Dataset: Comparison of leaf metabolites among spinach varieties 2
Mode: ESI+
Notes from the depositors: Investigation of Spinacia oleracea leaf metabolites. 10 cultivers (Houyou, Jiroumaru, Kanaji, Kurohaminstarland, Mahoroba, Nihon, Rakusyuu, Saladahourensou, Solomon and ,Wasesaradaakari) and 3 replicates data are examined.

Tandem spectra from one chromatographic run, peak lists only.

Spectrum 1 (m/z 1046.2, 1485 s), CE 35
strong (>30%): 563.0 651.6 916.3 998.1
medium (5-30%): 616.2 835.3

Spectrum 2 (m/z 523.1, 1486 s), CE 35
strong (>30%): 347.1

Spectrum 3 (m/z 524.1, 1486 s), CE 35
strong (>30%): 347.2 348.2

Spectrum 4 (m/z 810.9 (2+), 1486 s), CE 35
strong (>30%): 680.1 736.4 737.1 788.1
medium (5-30%): 666.1 681.0 722.7 728.0 793.7 801.8 994.4 1065.5 1066.6 1164.5 1165.5 1221.5 1222.6
weak (<5%): 308.1 439.2 456.3 538.5 555.3 667.0 671.2 723.6 789.0 792.9 794.4 995.6 1166.7

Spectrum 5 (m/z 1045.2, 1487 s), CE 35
strong (>30%): 470.4 670.7 1027.3

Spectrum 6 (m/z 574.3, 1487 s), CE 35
strong (>30%): 264.9 292.9 445.3
medium (5-30%): 168.4 228.6 246.9 259.1 265.5 277.1 295.1 306.4 324.3 352.0 363.3 393.1 403.2 423.9 424.5 427.0 428.3 443.4 530.2 546.6 555.9 557.6
weak (<5%): 195.0 211.2 231.3 290.2 293.8 389.0 410.1 499.5 560.2

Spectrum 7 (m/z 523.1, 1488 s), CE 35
strong (>30%): 347.1

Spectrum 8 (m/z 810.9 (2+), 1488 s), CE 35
strong (>30%): 680.1 736.6
medium (5-30%): 666.1 722.4 723.2 737.5 788.2 793.1 794.1 1065.6 1164.6 1165.6 1221.6
weak (<5%): 456.3 538.3 681.0 727.6 728.5 801.7 994.5 995.5 1066.5 1222.6

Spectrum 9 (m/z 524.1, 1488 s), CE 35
strong (>30%): 347.2 348.2

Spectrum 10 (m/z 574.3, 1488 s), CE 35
strong (>30%): 265.1 295.3 445.3 515.9
medium (5-30%): 229.2 247.3 249.2 263.2 276.9 283.2 293.2 321.3 363.4 389.3 424.8 425.8 427.1 428.0 440.5 476.9 489.7 495.4 497.2 546.3 556.6 566.3
weak (<5%): 191.6 241.2 317.8 340.1 392.3 439.3 442.3 533.4

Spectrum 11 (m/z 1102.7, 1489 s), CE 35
strong (>30%): 648.3 665.3 666.3 1084.7
medium (5-30%): 339.2 485.3 486.3 487.3 607.4 608.4 647.3 891.4 892.4 893.4 971.6 989.5 1043.5 1044.5 1074.6 1083.8
weak (<5%): 340.4 356.8 504.2 505.3 514.3 536.3 599.7 619.4 632.5 745.4 746.4 834.2 835.5 874.8 876.2 970.6

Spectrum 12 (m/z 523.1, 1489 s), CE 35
strong (>30%): 347.2

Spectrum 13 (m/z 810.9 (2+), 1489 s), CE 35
strong (>30%): 680.1 736.6
medium (5-30%): 666.1 722.8 727.7 737.4 787.9 788.6 793.7 1065.5 1164.6 1165.6 1221.6
weak (<5%): 308.3 439.3 456.3 680.9 793.0 801.7 994.4 995.4 1066.6 1166.4 1222.6

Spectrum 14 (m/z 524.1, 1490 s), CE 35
strong (>30%): 347.2 348.2

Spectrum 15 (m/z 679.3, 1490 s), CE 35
strong (>30%): 522.2 643.1 647.2
medium (5-30%): 464.3 490.2 508.1 611.3 619.2 629.2 660.4 661.3
weak (<5%): 315.2 371.3 401.2 494.2 526.2 587.2 603.2

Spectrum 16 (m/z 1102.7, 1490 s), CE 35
strong (>30%): 665.3 666.4 1084.6
medium (5-30%): 339.4 485.3 486.3 504.3 607.3 632.4 647.3 648.4 891.4 892.4 970.5 971.6 1043.4 1044.4 1083.6
weak (<5%): 357.1 372.3 391.2 487.4 514.4 536.4 598.4 599.4 608.3 619.3 637.5 745.5 746.4 833.7 874.6 875.5 989.4 1074.5

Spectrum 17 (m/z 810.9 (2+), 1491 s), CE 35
strong (>30%): 679.9 680.5 736.3 737.0 1164.6
medium (5-30%): 308.2 666.1 722.4 723.1 727.8 788.2 793.4 801.7 994.6 1065.6 1165.5 1221.6 1222.7
weak (<5%): 251.3 439.3 456.2 533.7 555.3 609.4 611.5 667.0 671.2 728.6 780.6 789.0 1066.7 1166.6

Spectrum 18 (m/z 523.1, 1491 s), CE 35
strong (>30%): 347.1

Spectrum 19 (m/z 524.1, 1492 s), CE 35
strong (>30%): 347.2 348.1

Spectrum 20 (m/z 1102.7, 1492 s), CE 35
strong (>30%): 647.4 665.3 666.3 1084.6
medium (5-30%): 339.3 485.3 486.2 487.2 504.3 607.3 608.4 648.3 746.3 892.4 893.5 971.5 989.6 1043.4 1044.4 1083.6
weak (<5%): 340.2 391.3 505.3 536.9 599.3 632.3 633.4 713.3 745.3 834.4 835.2 860.3 891.7 988.5 1073.7 1074.6

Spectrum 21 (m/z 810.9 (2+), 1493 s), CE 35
strong (>30%): 679.8 680.5 736.3 737.0 788.1 1164.5
medium (5-30%): 666.1 722.7 793.3 794.0 801.7 994.4 1065.4 1066.5 1165.5 1221.6 1222.6
weak (<5%): 308.2 421.3 439.2 538.2 626.2 714.0 727.5 728.3 738.1 789.0 995.5 1137.5 1166.6 1358.7

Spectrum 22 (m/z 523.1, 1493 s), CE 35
strong (>30%): 347.1

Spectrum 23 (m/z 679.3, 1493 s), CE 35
strong (>30%): 522.2 643.3 647.2
medium (5-30%): 464.3 490.2 508.0 611.3 629.2 660.5 661.3
weak (<5%): 371.2 401.2 514.2 526.1 587.3 603.3 619.2 662.2

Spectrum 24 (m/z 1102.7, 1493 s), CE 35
strong (>30%): 647.3 665.3 666.4 1084.7
medium (5-30%): 339.2 485.4 486.4 504.2 514.3 607.3 608.4 648.4 891.4 892.4 893.4 971.6 1043.4 1044.4 1083.5
weak (<5%): 340.3 372.3 391.3 487.4 505.3 536.2 598.4 745.4 746.3 834.3 835.4 874.6 970.5 988.7 989.6 1073.8 1074.7

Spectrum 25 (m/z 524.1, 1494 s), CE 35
strong (>30%): 347.1 348.1

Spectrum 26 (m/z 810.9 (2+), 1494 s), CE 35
strong (>30%): 680.1 736.6
medium (5-30%): 666.1 681.0 722.8 728.0 737.5 787.9 788.5 793.2 1065.5 1164.5 1165.6 1221.6 1222.7
weak (<5%): 456.2 555.3 794.1 801.6 802.3 994.5 1066.5 1166.7 1358.7

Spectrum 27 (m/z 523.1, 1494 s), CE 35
strong (>30%): 347.1

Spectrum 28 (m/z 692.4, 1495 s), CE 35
strong (>30%): 674.3
weak (<5%): 310.3 455.3

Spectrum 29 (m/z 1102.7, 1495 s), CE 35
strong (>30%): 665.3 666.3
medium (5-30%): 339.1 485.3 486.2 504.3 607.3 647.3 648.4 891.8 892.6 1043.5 1044.5 1083.6 1084.7
weak (<5%): 391.2 487.2 536.5 598.4 599.2 608.4 632.4 730.4 731.3 745.3 834.4 874.6 875.3 893.5 971.5 989.5 1073.5

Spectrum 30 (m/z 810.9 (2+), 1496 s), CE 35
strong (>30%): 679.8 680.5 736.3 737.1 788.2
medium (5-30%): 666.1 722.7 727.9 789.1 792.9 793.6 801.6 994.5 1065.6 1164.6 1165.6 1166.7 1221.6 1222.7
weak (<5%): 308.2 439.1 456.3 538.4 555.3 691.3 723.6 995.4 1066.5 1359.6

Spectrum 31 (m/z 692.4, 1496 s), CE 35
strong (>30%): 674.4
weak (<5%): 310.2 455.3

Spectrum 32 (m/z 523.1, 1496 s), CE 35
strong (>30%): 347.1

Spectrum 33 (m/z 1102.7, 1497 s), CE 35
strong (>30%): 647.3 665.3 666.4 1084.6
medium (5-30%): 339.1 485.3 486.3 504.2 598.4 607.4 648.3 891.3 892.4 893.3 1043.4 1044.4 1083.7
weak (<5%): 487.3 514.2 536.2 599.4 608.4 632.5 745.4 746.3 834.3 859.3 860.3 873.4 874.6 875.3 970.5 971.6 988.6 989.4 1074.6

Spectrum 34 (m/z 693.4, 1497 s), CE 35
strong (>30%): 674.4 675.4
weak (<5%): 310.2 455.3 456.4

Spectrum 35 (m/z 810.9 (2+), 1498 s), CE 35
strong (>30%): 680.1 736.4 737.1
medium (5-30%): 666.2 681.0 722.7 728.0 788.2 793.3 801.7 994.4 1065.4 1066.4 1164.6 1165.6 1221.7 1222.6
weak (<5%): 308.3 421.4 439.6 533.2 555.3 667.0 714.8 723.5 780.4 789.0 794.1 995.5 1166.6 1358.7

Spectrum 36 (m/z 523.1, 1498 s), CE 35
strong (>30%): 347.1

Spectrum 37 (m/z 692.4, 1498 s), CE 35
strong (>30%): 674.4
weak (<5%): 310.3 455.3

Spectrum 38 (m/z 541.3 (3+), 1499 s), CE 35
strong (>30%): 736.8
medium (5-30%): 491.6 498.2 509.9 525.9 680.3 737.4
weak (<5%): 482.2 627.4

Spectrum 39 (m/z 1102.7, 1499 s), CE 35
strong (>30%): 486.3 665.3 666.3 1084.6
medium (5-30%): 339.3 391.2 485.3 607.3 608.4 647.4 648.3 891.5 892.3 893.3 971.0 1043.7 1044.5 1083.9
weak (<5%): 340.2 372.1 504.4 514.2 536.3 599.4 620.4 632.3 633.5 746.4 779.5 835.4 874.5 875.5 971.8 988.7 989.5 1074.6

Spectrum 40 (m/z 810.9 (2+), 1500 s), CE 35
strong (>30%): 679.9 736.6
medium (5-30%): 666.1 680.5 722.4 723.2 737.4 788.2 793.2 1065.4 1164.5 1165.5 1221.6 1222.6
weak (<5%): 308.2 439.3 456.4 682.7 727.6 789.0 793.8 801.9 994.5 995.6 1066.5 1166.5
